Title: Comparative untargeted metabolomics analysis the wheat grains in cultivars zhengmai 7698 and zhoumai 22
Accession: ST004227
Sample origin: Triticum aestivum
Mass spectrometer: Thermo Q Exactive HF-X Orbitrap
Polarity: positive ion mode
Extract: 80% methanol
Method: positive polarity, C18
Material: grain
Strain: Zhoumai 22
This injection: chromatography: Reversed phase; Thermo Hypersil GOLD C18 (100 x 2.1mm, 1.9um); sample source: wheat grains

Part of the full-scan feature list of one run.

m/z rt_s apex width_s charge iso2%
650.4393 602 4.8e6 5 - -
433.3441 602 3.7e6 7 - -
357.2999 602 2.5e7 5 1 -
304.2771 602 1.5e7 4 - -
681.5052 602 1.4e7 4 1 -
679.4754 602 1.3e7 9 1 -
703.4757 602 5.4e6 5 - -
745.4781 602 5.1e6 5 - -
689.4032 602 4.8e6 7 1 -
1110.8036 602 4.1e6 6 - -
374.3264 602 3.8e6 5 - -
447.2693 603 8.5e6 5 1 -
687.4800 603 7.8e6 6 1 -
485.3606 603 6.4e6 5 - -
437.1932 603 4.6e6 24 - -
391.3185 603 4.1e6 5 - -
366.3731 603 4.1e6 7 - -
409.2714 603 1.7e7 4 1 19
387.1816 603 1.6e7 8 1 -
278.2456 603 6.3e6 19 - -
227.1157 603 5.2e6 17 - -
429.2974 604 9.4e6 5 1 -
455.1694 604 7.3e6 6 - -
388.3549 604 7.3e6 8 - -
441.2526 604 8.9e6 5 1 -
401.3024 604 7.0e6 12 - -
523.1565 604 6.6e6 7 - -
542.3221 604 6.4e6 31 - -
529.1736 604 5.6e6 5 - -
665.1492 604 5.1e6 6 - -
301.1411 605 1.9e7 84 - -
532.3373 605 1.4e7 7 1 -
510.3556 605 1.4e7 7 1 -
597.1610 605 7.4e6 4 - -
587.4288 605 3.8e6 9 - -
410.7620 606 6.4e6 16 - -
353.2454 606 5.8e6 4 - -
1097.0493 606 4.7e6 9 1 -
181.0384 607 8.8e6 20 - -
671.4853 607 7.4e6 8 1 -
135.0327 607 5.6e6 31 - -
451.3184 607 5.2e6 6 1 -
538.5388 607 2.2e7 18 1 -
872.5386 607 1.3e7 20 1 -
570.3529 607 1.2e7 6 1 -
548.3714 607 9.7e6 6 1 -
408.3083 607 6.9e6 5 1 -
635.4651 607 5.6e6 13 1 -
250.1779 607 4.9e6 5 - -
509.3449 608 6.4e6 6 - -
1096.0455 608 5.9e6 10 - -
874.5522 608 5.8e6 26 1 -
425.3777 608 4.2e6 6 - -
412.7772 608 4.0e6 18 - -
282.2644 609 4.7e6 6 - -
313.2115 609 5.1e6 6 - -
959.5701 610 1.7e7 8 1 22
220.9347 610 1.1e7 16 - -
482.3239 610 8.2e6 5 1 -
392.3132 610 7.3e6 5 1 -
497.3236 610 6.7e6 6 1 -
134.9965 610 6.2e6 29 - -
526.2888 610 4.0e6 6 - -
291.2683 610 1.6e7 9 1 -
504.3062 610 1.2e7 5 1 -
371.2944 610 7.3e6 5 1 -
282.2714 610 6.1e6 5 - -
305.2448 610 5.2e6 4 - -
392.2470 610 4.2e6 8 - -
573.1471 611 1.1e7 6 1 33
459.2481 611 6.0e6 8 1 -
385.2260 611 5.0e6 5 - -
445.2714 611 2.0e7 5 1 -
167.0228 611 4.8e6 27 - -
543.3503 611 4.0e6 5 - -
424.8968 612 5.4e6 15 - -
356.9095 612 5.2e6 14 - -
801.5485 613 1.3e7 12 1 -
479.3131 613 1.1e7 8 - -
409.2717 613 6.4e6 5 1 -
397.3831 613 3.8e6 8 - -
288.9220 613 1.8e7 16 - -
351.2870 614 4.7e6 6 - -
463.3187 614 4.5e6 14 1 -
1152.0254 614 4.0e6 13 1 -
481.3296 614 7.6e6 5 1 -
362.9263 616 1.2e7 15 - -
877.5738 616 6.4e6 22 1 -
421.3287 616 5.6e6 6 1 -
634.8757 616 5.6e6 14 - -
504.3434 616 4.5e6 11 - -
467.3133 617 2.2e7 6 1 -
405.2976 617 1.6e7 5 1 -
533.2853 617 1.1e7 6 1 -
555.2668 617 1.1e7 6 1 -
425.3412 617 1.0e7 9 1 -
498.9014 617 8.3e6 14 - -
495.3655 617 7.5e6 7 1 -
353.2465 617 6.6e6 5 1 -
525.3736 617 3.9e6 10 - -
430.9139 617 1.6e7 15 1 -
566.8884 617 6.4e6 14 - -
431.3132 617 5.2e6 5 - -
702.8640 617 4.4e6 14 - -
546.3528 618 1.4e7 8 1 -
294.9390 618 6.7e6 17 - -
561.3755 618 6.4e6 8 1 -
610.5406 619 1.8e7 13 1 -
876.5700 619 1.2e7 23 - -
270.2792 619 1.1e7 5 1 -
292.2611 619 8.8e6 5 1 -
351.2277 619 7.2e6 5 1 -
545.3421 619 6.8e6 8 - -
316.2340 619 4.0e6 8 - -
631.4687 619 2.1e7 14 1 -
315.2295 619 5.6e6 5 - -
345.2381 619 4.2e6 4 - -
615.4184 620 7.2e6 5 1 -
483.3670 620 5.3e6 6 - -
447.3233 620 2.3e7 10 1 -
573.1625 620 5.7e6 10 - -
379.3181 620 5.2e6 5 - -
503.3709 621 9.1e6 6 1 -
227.1254 621 5.0e6 43 - -
683.4837 621 1.8e7 12 1 -
395.2079 621 7.9e6 8 1 -
363.1819 621 7.4e6 7 - -
418.3292 621 5.9e6 5 - -
593.5158 621 4.3e6 14 1 -
951.7255 622 1.3e7 9 1 -
1208.0031 622 1.1e7 10 1 35
669.4697 622 6.5e6 18 1 -
687.4789 622 6.2e6 11 1 -
677.4610 622 5.8e6 19 - -
641.4038 622 5.5e6 6 1 -
1082.7733 622 5.2e6 5 1 -
361.2800 622 5.1e6 6 - -
535.3599 622 5.0e6 5 1 -
373.2257 622 4.2e6 7 - -
471.3441 622 4.1e6 6 - -
551.4345 623 1.8e7 5 1 -
375.2961 623 1.6e7 6 1 14
259.2454 623 1.5e7 41 - -
716.5218 623 1.4e7 9 1 16
893.7181 623 1.4e7 6 1 -
653.4755 623 1.3e7 11 1 15
295.1946 623 8.8e6 6 - -
583.4607 623 8.3e6 5 1 -
573.4171 623 8.2e6 5 1 -
603.5340 623 8.0e6 24 - -
762.5904 623 7.6e6 6 - -
857.6562 623 7.6e6 4 1 -
1086.8045 623 7.3e6 5 1 -
745.5550 623 6.3e6 21 - -
789.5135 623 6.0e6 10 1 -
749.5079 623 5.7e6 6 1 -
403.3184 623 4.9e6 5 - -
778.5369 623 4.4e6 5 1 -
925.6450 623 4.1e6 4 - -
760.4864 623 2.8e7 21 1 -
647.4209 623 2.2e7 5 1 -
661.4648 623 1.6e7 9 1 -
345.2307 623 1.4e7 5 1 -
766.5323 623 1.3e7 20 - -
343.2694 623 6.5e6 5 - -
715.4072 623 5.6e6 6 1 -
951.6025 623 4.8e6 8 1 -
350.3028 623 4.6e6 5 - -
709.4796 623 3.8e6 6 - -
449.3034 624 2.1e7 3 1 -
911.7304 624 1.5e7 17 1 21
927.7252 624 8.6e6 9 1 25
615.4359 624 7.6e6 16 1 -
659.4493 624 6.6e6 9 1 -
409.1619 624 4.7e6 35 - -
783.3961 624 4.5e6 6 - -
667.5269 624 4.5e6 11 1 -
950.7148 624 4.3e6 12 - -
405.3338 624 4.0e6 5 - -
631.4916 624 2.4e7 12 1 11
539.3920 624 1.5e7 6 1 -
495.3085 624 9.1e6 5 1 -
431.1692 624 8.2e6 9 - -
937.7394 624 5.6e6 13 1 -
407.3674 624 5.1e6 5 - -
931.7007 624 4.1e6 12 - -
479.3130 625 2.1e7 12 1 -
425.3775 625 1.1e7 5 1 -
562.1639 625 6.6e6 4 - -
505.1738 625 6.3e6 9 - -
499.1566 625 6.1e6 10 1 -
433.3078 625 3.8e6 6 - -
463.3186 625 9.4e6 6 1 -
507.3655 625 8.8e6 7 - -
641.1490 626 6.4e6 10 - -
335.2921 626 5.8e6 5 - -
347.2945 626 5.4e6 5 - -
780.5943 627 4.9e6 12 - -
463.2608 627 2.4e7 5 1 -
1039.7934 627 2.0e7 4 1 28
